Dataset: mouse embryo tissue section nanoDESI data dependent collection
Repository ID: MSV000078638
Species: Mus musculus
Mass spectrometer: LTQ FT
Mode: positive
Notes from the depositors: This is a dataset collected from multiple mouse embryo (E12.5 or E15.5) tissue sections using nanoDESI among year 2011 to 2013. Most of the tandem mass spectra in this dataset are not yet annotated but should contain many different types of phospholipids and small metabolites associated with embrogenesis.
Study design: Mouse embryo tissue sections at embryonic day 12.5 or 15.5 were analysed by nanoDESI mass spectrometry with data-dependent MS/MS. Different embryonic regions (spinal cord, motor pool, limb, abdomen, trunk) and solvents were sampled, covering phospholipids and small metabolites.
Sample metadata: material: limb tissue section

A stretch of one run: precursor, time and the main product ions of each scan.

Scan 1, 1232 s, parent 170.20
VERY STRONG (over 70%): m/z 151.002
STRONG (30 to 70%): m/z 123.028	152.035
MEDIUM (10 to 30%): m/z 88.006	95.051	107.132	109.042	124.089	141.016	153.155

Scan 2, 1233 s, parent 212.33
VERY STRONG (over 70%): m/z 177.209
STRONG (30 to 70%): m/z 195.196
MEDIUM (10 to 30%): m/z 96.914
WEAK (up to 10%): m/z 122.987	149.155	176.037

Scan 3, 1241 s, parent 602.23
VERY STRONG (over 70%): m/z 528.217	574.252
STRONG (30 to 70%): m/z 498.325	573.192
MEDIUM (10 to 30%): m/z 305.109	384.246	430.263	477.265	484.257	530.329

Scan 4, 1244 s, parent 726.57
VERY STRONG (over 70%): m/z 699.303
STRONG (30 to 70%): m/z 653.238	698.281
MEDIUM (10 to 30%): m/z 305.281	430.173	444.211	602.372	623.298	655.251	681.456

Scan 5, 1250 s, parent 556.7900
VERY STRONG (over 70%): m/z 527.216
MEDIUM (10 to 30%): m/z 451.199	528.214
WEAK (up to 10%): m/z 305.180	430.203	529.195

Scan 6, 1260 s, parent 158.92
VERY STRONG (over 70%): m/z 113.962
STRONG (30 to 70%): m/z 88.941
MEDIUM (10 to 30%): m/z 60.008	93.956	101.050
WEAK (up to 10%): m/z 72.041	84.000	99.972	115.085	115.906

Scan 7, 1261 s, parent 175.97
VERY STRONG (over 70%): m/z 117.078
MEDIUM (10 to 30%): m/z 114.872	134.086
WEAK (up to 10%): m/z 56.915	85.872	128.998	130.101	131.026	157.175

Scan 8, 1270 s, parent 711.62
VERY STRONG (over 70%): m/z 587.469
STRONG (30 to 70%): m/z 651.327	652.339
MEDIUM (10 to 30%): m/z 527.363	586.390	653.512	692.217	693.443
WEAK (up to 10%): m/z 594.884	667.289

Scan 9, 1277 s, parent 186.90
VERY STRONG (over 70%): m/z 169.128
MEDIUM (10 to 30%): m/z 155.044	170.092
WEAK (up to 10%): m/z 131.117	145.145	151.146

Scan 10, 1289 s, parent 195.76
VERY STRONG (over 70%): m/z 134.999	177.147
STRONG (30 to 70%): m/z 137.127	148.933
MEDIUM (10 to 30%): m/z 125.143	135.874	151.100	153.140	167.038	178.180

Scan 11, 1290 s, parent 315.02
VERY STRONG (over 70%): m/z 296.939
STRONG (30 to 70%): m/z 149.158	175.206	176.950	240.929	260.225	279.075	297.855
MEDIUM (10 to 30%): m/z 185.141	205.032

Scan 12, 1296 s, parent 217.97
VERY STRONG (over 70%): m/z 129.000	146.988	201.136
STRONG (30 to 70%): m/z 199.093	200.219
MEDIUM (10 to 30%): m/z 111.094	143.031	155.058	161.117	173.204

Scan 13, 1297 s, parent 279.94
VERY STRONG (over 70%): m/z 204.912
STRONG (30 to 70%): m/z 148.984
MEDIUM (10 to 30%): m/z 206.003

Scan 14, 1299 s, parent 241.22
VERY STRONG (over 70%): m/z 205.214	223.140
STRONG (30 to 70%): m/z 188.238
MEDIUM (10 to 30%): m/z 104.943	158.204	193.951	206.256	224.213
WEAK (up to 10%): m/z 199.226	222.203

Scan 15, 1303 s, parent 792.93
VERY STRONG (over 70%): m/z 733.223
STRONG (30 to 70%): m/z 603.536	694.411	711.149	723.889	734.079	747.042	749.285	774.446	776.228

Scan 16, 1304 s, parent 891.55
VERY STRONG (over 70%): m/z 830.550	831.520
STRONG (30 to 70%): m/z 714.404	751.521	764.343	773.284	774.659	832.719	874.411
MEDIUM (10 to 30%): m/z 849.155

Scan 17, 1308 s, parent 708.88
VERY STRONG (over 70%): m/z 648.262	649.227	650.142	663.208	690.186	691.169
STRONG (30 to 70%): m/z 585.342	664.117	689.327	692.168

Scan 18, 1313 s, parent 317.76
VERY STRONG (over 70%): m/z 245.165	273.186	286.997	288.200	299.348
STRONG (30 to 70%): m/z 97.019	170.081	192.180	197.186	258.994

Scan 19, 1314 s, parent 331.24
VERY STRONG (over 70%): m/z 206.095
STRONG (30 to 70%): m/z 148.100	313.168
MEDIUM (10 to 30%): m/z 204.916	261.052	271.254	272.054	272.851	286.310	314.195

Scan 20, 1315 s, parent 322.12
VERY STRONG (over 70%): m/z 263.202	303.056	305.251
STRONG (30 to 70%): m/z 171.161	217.088	259.174	275.344	277.320	291.135	304.275

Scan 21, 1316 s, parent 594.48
VERY STRONG (over 70%): m/z 535.239
STRONG (30 to 70%): m/z 534.280	549.255	550.336	551.336	567.364	575.336	577.380
MEDIUM (10 to 30%): m/z 452.165	548.331

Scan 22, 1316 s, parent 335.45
VERY STRONG (over 70%): m/z 305.222
STRONG (30 to 70%): m/z 289.020	317.189
MEDIUM (10 to 30%): m/z 147.943	261.240	277.211	303.278	306.270	316.160	317.932

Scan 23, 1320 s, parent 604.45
VERY STRONG (over 70%): m/z 585.510	586.565
STRONG (30 to 70%): m/z 544.327	545.397
MEDIUM (10 to 30%): m/z 529.364	546.444	557.625	574.702	578.308	587.670

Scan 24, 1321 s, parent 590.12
VERY STRONG (over 70%): m/z 562.257	571.511
STRONG (30 to 70%): m/z 307.198	517.323	530.091	531.186	543.179	544.312	545.260	561.347

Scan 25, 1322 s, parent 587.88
VERY STRONG (over 70%): m/z 305.272	529.201	541.183
STRONG (30 to 70%): m/z 430.214	462.081	463.327	542.180	560.269	569.280
MEDIUM (10 to 30%): m/z 528.187

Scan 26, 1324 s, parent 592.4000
VERY STRONG (over 70%): m/z 533.193
STRONG (30 to 70%): m/z 321.168	532.252	534.306	546.336	547.250	573.346	574.289	575.307
MEDIUM (10 to 30%): m/z 467.310

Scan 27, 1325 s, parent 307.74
VERY STRONG (over 70%): m/z 249.105	279.241
STRONG (30 to 70%): m/z 246.940	262.250	289.083
MEDIUM (10 to 30%): m/z 174.943	248.131	275.135	278.040	280.133

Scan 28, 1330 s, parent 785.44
VERY STRONG (over 70%): m/z 741.253	758.669
STRONG (30 to 70%): m/z 391.214	502.397	660.664	716.117	725.395
MEDIUM (10 to 30%): m/z 519.159	626.266	727.593

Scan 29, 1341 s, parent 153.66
VERY STRONG (over 70%): m/z 135.051
STRONG (30 to 70%): m/z 94.972
MEDIUM (10 to 30%): m/z 92.983	97.021	107.041	109.038	111.050	125.111	136.104
WEAK (up to 10%): m/z 80.985

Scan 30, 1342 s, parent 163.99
VERY STRONG (over 70%): m/z 107.072
STRONG (30 to 70%): m/z 144.966
MEDIUM (10 to 30%): m/z 88.998	105.039	121.069
WEAK (up to 10%): m/z 100.864	107.989	117.045	135.027	146.120

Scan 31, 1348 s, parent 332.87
VERY STRONG (over 70%): m/z 261.231
STRONG (30 to 70%): m/z 208.154	273.122	287.211	305.219	314.263	315.301
MEDIUM (10 to 30%): m/z 207.162	274.227	286.308

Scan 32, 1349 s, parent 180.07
VERY STRONG (over 70%): m/z 161.132	163.046
MEDIUM (10 to 30%): m/z 104.990	119.074	121.039	123.162	135.080	151.186	161.997
WEAK (up to 10%): m/z 106.017

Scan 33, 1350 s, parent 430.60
VERY STRONG (over 70%): m/z 402.270
STRONG (30 to 70%): m/z 305.257
MEDIUM (10 to 30%): m/z 145.080	162.931	289.204	321.129	340.038	342.060	343.130	403.185

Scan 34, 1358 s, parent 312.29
VERY STRONG (over 70%): m/z 293.273	295.317
STRONG (30 to 70%): m/z 183.196	294.097
MEDIUM (10 to 30%): m/z 121.005	145.049	149.042	154.993	171.894	231.188

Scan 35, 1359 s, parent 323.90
VERY STRONG (over 70%): m/z 124.883	297.334
STRONG (30 to 70%): m/z 99.028	137.064	139.178	169.101	181.152	195.044	211.168	226.035

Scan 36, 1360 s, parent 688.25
VERY STRONG (over 70%): m/z 629.473
STRONG (30 to 70%): m/z 405.170	669.479	670.690
MEDIUM (10 to 30%): m/z 627.685	628.632	668.533	671.539	674.264	678.639

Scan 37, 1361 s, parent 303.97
VERY STRONG (over 70%): m/z 287.199
STRONG (30 to 70%): m/z 285.217
WEAK (up to 10%): m/z 223.228	266.961	275.337

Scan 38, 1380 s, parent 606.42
VERY STRONG (over 70%): m/z 547.264
STRONG (30 to 70%): m/z 481.407	546.140	548.193	561.173	587.312	588.256	589.031
MEDIUM (10 to 30%): m/z 480.352	560.187

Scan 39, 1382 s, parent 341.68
VERY STRONG (over 70%): m/z 323.009	324.404	325.176
STRONG (30 to 70%): m/z 285.342	296.040	299.239	326.022
MEDIUM (10 to 30%): m/z 295.238	301.282	304.960

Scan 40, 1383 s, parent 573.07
VERY STRONG (over 70%): m/z 513.345
STRONG (30 to 70%): m/z 390.286	544.441	554.109	554.869	555.524
MEDIUM (10 to 30%): m/z 514.193	514.861	526.137	529.094

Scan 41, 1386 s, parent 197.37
VERY STRONG (over 70%): m/z 80.899	123.083
STRONG (30 to 70%): m/z 124.882	139.092	152.104
MEDIUM (10 to 30%): m/z 110.940	112.868	165.113	179.145	179.899

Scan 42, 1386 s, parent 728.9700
VERY STRONG (over 70%): m/z 669.354	699.339
STRONG (30 to 70%): m/z 603.518	653.257	668.365	700.340	709.493
MEDIUM (10 to 30%): m/z 623.367	654.289	655.399

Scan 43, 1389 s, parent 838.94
VERY STRONG (over 70%): m/z 727.006	772.319	821.873
STRONG (30 to 70%): m/z 383.182	557.119	560.329	702.583	726.106	793.709	807.343

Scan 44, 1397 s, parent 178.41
VERY STRONG (over 70%): m/z 107.013	160.005
STRONG (30 to 70%): m/z 117.944	134.145	161.040
MEDIUM (10 to 30%): m/z 78.999	119.014	123.040	133.105	151.125

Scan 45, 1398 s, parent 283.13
VERY STRONG (over 70%): m/z 158.093	250.309	264.284	265.250
STRONG (30 to 70%): m/z 195.105	198.780	236.081	237.139	251.091	266.330

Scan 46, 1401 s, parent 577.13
VERY STRONG (over 70%): m/z 517.323	544.307
STRONG (30 to 70%): m/z 502.264	518.404	530.355	558.553	559.458
MEDIUM (10 to 30%): m/z 326.218	460.769	545.496

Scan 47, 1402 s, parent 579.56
VERY STRONG (over 70%): m/z 519.320
STRONG (30 to 70%): m/z 520.323	521.464	560.475	561.377
MEDIUM (10 to 30%): m/z 518.334	533.164	534.272	535.367	562.250

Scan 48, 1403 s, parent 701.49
VERY STRONG (over 70%): m/z 430.687	641.615	684.044	684.856
STRONG (30 to 70%): m/z 295.042	477.323	519.395	575.207	612.410	683.269

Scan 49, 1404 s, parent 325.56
VERY STRONG (over 70%): m/z 233.191	307.200
STRONG (30 to 70%): m/z 215.086	229.223	251.207	289.298	308.230	309.295
MEDIUM (10 to 30%): m/z 183.076	262.953

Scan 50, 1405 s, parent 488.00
VERY STRONG (over 70%): m/z 471.504
STRONG (30 to 70%): m/z 469.382	470.421
MEDIUM (10 to 30%): m/z 279.318	365.292	423.691
WEAK (up to 10%): m/z 207.037	262.142	434.502	460.261

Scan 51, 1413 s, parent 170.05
VERY STRONG (over 70%): m/z 151.119
MEDIUM (10 to 30%): m/z 94.938	108.935	123.027	152.153
WEAK (up to 10%): m/z 87.945	124.086	133.105	141.153	153.134

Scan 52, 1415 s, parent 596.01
VERY STRONG (over 70%): m/z 277.088	577.191
STRONG (30 to 70%): m/z 346.105	358.273	471.150	536.339	537.190	549.577	550.347	578.365

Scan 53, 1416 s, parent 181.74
VERY STRONG (over 70%): m/z 123.054	163.097
STRONG (30 to 70%): m/z 100.957	102.916
MEDIUM (10 to 30%): m/z 62.959	108.915	121.095	125.067	138.116	149.109

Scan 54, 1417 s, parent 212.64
VERY STRONG (over 70%): m/z 195.191
MEDIUM (10 to 30%): m/z 95.024
WEAK (up to 10%): m/z 113.030	125.078	139.027	166.088	176.191	178.198	183.979	185.099

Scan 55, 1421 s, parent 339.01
VERY STRONG (over 70%): m/z 265.328	279.254	293.145	320.293
STRONG (30 to 70%): m/z 280.245	281.139	292.125	294.140	310.294	322.266

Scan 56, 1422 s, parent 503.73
VERY STRONG (over 70%): m/z 485.490
STRONG (30 to 70%): m/z 486.409
MEDIUM (10 to 30%): m/z 210.070	281.016	289.107	359.264	444.025	445.314	484.420	487.313

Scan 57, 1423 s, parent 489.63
VERY STRONG (over 70%): m/z 471.495
MEDIUM (10 to 30%): m/z 267.004	267.998	320.238	365.385	405.688	406.961	470.796
WEAK (up to 10%): m/z 227.162	455.303

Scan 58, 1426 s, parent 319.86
VERY STRONG (over 70%): m/z 165.208	239.238	303.308
STRONG (30 to 70%): m/z 109.144	122.967	145.034	147.077	242.975	259.190	277.034

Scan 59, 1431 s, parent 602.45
VERY STRONG (over 70%): m/z 528.185	574.228
STRONG (30 to 70%): m/z 305.093	498.327	575.268
MEDIUM (10 to 30%): m/z 430.170	477.259	529.255	543.423	573.255

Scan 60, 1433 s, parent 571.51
VERY STRONG (over 70%): m/z 512.990	552.265	554.307
STRONG (30 to 70%): m/z 512.029	514.169	525.254	526.148	543.153	544.281	553.209
